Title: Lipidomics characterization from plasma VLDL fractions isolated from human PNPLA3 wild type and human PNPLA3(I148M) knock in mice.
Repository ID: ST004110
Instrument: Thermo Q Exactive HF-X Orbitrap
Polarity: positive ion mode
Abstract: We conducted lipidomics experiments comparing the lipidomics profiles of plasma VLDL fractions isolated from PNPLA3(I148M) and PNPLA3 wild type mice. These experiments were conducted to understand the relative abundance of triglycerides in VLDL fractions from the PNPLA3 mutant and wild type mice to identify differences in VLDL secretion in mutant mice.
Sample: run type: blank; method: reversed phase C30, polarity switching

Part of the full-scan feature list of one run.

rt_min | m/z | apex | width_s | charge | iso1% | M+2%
25.40 | 279.1923 | 5.4e5 | 13 | - | - | -
25.40 | 295.1508 | 5.3e5 | 8 | - | - | -
25.40 | 291.1923 | 5.1e5 | 12 | - | - | -
25.41 | 209.1760 | 5.7e7 | 6 | 1 | 12 | -
25.41 | 238.1661 | 1.9e6 | 6 | - | - | -
25.41 | 331.2599 | 1.4e6 | 6 | 1 | 22 | -
25.41 | 293.1717 | 1.1e6 | 9 | - | - | -
25.41 | 253.1768 | 9.6e5 | 10 | - | - | -
25.41 | 246.1013 | 9.0e5 | 11 | - | - | -
25.41 | 210.1732 | 8.7e5 | 6 | - | - | -
25.41 | 224.1506 | 8.3e5 | 12 | - | - | -
25.41 | 213.1708 | 8.2e5 | 16 | - | - | -
25.41 | 379.2198 | 6.9e5 | 6 | - | - | -
25.41 | 235.1915 | 6.8e5 | 17 | - | - | -
25.41 | 283.2125 | 6.8e5 | 14 | - | - | -
25.41 | 409.2303 | 5.9e5 | 5 | - | - | -
25.41 | 269.2333 | 5.8e5 | 12 | - | - | -
25.42 | 230.1236 | 1.4e6 | 13 | - | - | -
25.42 | 347.2550 | 5.4e5 | 13 | - | - | -
25.44 | 261.0655 | 6.2e5 | 16 | - | - | -
25.44 | 398.3023 | 5.1e5 | 11 | - | - | -
25.46 | 203.1502 | 8.5e5 | 25 | - | - | -
25.47 | 255.2177 | 2.6e6 | 11 | - | - | -
25.47 | 243.1562 | 2.0e6 | 9 | 1 | 8 | -
25.47 | 225.1457 | 8.9e5 | 13 | - | - | -
25.47 | 271.1874 | 7.7e5 | 26 | - | - | -
25.50 | 239.1865 | 1.2e7 | 12 | 1 | 13 | -
25.50 | 235.1300 | 2.4e6 | 15 | 1 | 11 | -
25.50 | 333.2392 | 1.3e6 | 15 | 1 | 20 | -
25.50 | 211.0925 | 5.7e5 | 14 | - | - | -
25.51 | 267.1926 | 1.4e6 | 19 | - | - | -
25.51 | 297.2030 | 1.3e6 | 17 | - | - | -
25.51 | 221.1760 | 1.0e6 | 22 | - | - | -
25.55 | 241.2021 | 3.1e6 | 15 | 1 | 12 | -
25.55 | 265.2384 | 7.9e5 | 22 | 1 | 13 | -
25.56 | 226.1677 | 8.8e5 | 15 | - | - | -
25.56 | 251.2228 | 7.6e5 | 24 | - | - | -
25.56 | 249.1457 | 7.6e5 | 19 | - | - | -
25.56 | 335.2549 | 7.1e5 | 17 | 1 | 17 | -
25.58 | 257.1718 | 9.5e5 | 15 | - | - | -
25.59 | 225.1709 | 5.9e7 | 15 | 1 | 11 | -
25.67 | 227.1612 | 9.7e5 | 28 | - | - | -
25.68 | 245.1719 | 2.5e6 | 16 | 1 | 8 | -
25.74 | 227.0701 | 2.0e6 | 32 | - | - | -
25.79 | 211.1165 | 5.0e6 | 19 | 1 | 8 | -
25.79 | 208.0393 | 1.4e6 | 39 | 1 | 10 | -
